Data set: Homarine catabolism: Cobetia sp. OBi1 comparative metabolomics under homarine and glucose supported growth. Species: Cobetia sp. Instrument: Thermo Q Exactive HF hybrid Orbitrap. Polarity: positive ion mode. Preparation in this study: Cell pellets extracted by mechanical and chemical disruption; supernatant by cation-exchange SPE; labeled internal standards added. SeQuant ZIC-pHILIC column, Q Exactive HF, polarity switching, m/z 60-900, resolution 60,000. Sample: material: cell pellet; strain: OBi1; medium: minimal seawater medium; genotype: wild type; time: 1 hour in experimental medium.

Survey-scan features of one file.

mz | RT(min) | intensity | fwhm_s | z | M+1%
401.061 | 12.37 | 7.8e3 | 6 | - | -
193.095 | 12.37 | 7.5e3 | 24 | - | -
461.128 | 12.39 | 2.6e4 | 16 | - | -
502.217 | 12.39 | 1.2e4 | 10 | - | -
417.126 | 12.39 | 9.3e3 | 13 | - | -
111.081 | 12.39 | 8.1e3 | 30 | - | -
169.058 | 12.39 | 8.0e3 | 6 | - | -
261.025 | 12.39 | 7.6e3 | 10 | - | -
71.050 | 12.39 | 7.4e3 | 33 | - | -
435.105 | 12.40 | 2.0e4 | 14 | - | -
483.111 | 12.40 | 1.1e4 | 12 | - | -
645.199 | 12.40 | 1.0e4 | 13 | - | -
210.197 | 12.40 | 7.4e3 | 21 | - | -
375.224 | 12.42 | 1.3e4 | 10 | - | -
214.006 | 12.42 | 1.3e4 | 16 | - | -
181.997 | 12.42 | 7.7e3 | 22 | - | -
227.064 | 12.44 | 1.0e4 | 14 | - | -
230.140 | 12.44 | 7.5e3 | 25 | - | -
239.043 | 12.46 | 3.9e4 | 14 | - | -
223.075 | 12.46 | 8.9e3 | 7 | - | -
237.091 | 12.48 | 2.3e4 | 15 | - | -
205.082 | 12.48 | 2.2e4 | 13 | - | -
106.053 | 12.48 | 1.8e4 | 7 | - | -
259.073 | 12.48 | 8.9e3 | 7 | - | -
318.112 | 12.48 | 8.5e3 | 35 | - | -
88.022 | 12.48 | 8.2e3 | 25 | - | -
328.106 | 12.49 | 6.3e4 | 15 | - | -
392.048 | 12.49 | 3.2e4 | 10 | - | -
350.088 | 12.49 | 2.4e4 | 13 | - | -
310.096 | 12.49 | 1.9e4 | 13 | - | -
278.995 | 12.49 | 1.6e4 | 17 | - | -
516.089 | 12.49 | 1.1e4 | 15 | - | -
234.918 | 12.49 | 8.9e3 | 20 | - | -
414.030 | 12.49 | 8.4e3 | 5 | - | -
196.082 | 12.51 | 3.5e4 | 14 | - | -
455.005 | 12.51 | 2.4e4 | 18 | - | -
218.936 | 12.51 | 1.9e4 | 59 | - | -
491.033 | 12.51 | 1.5e4 | 15 | - | -
138.066 | 12.51 | 1.3e4 | 15 | - | -
511.000 | 12.51 | 1.3e4 | 19 | - | -
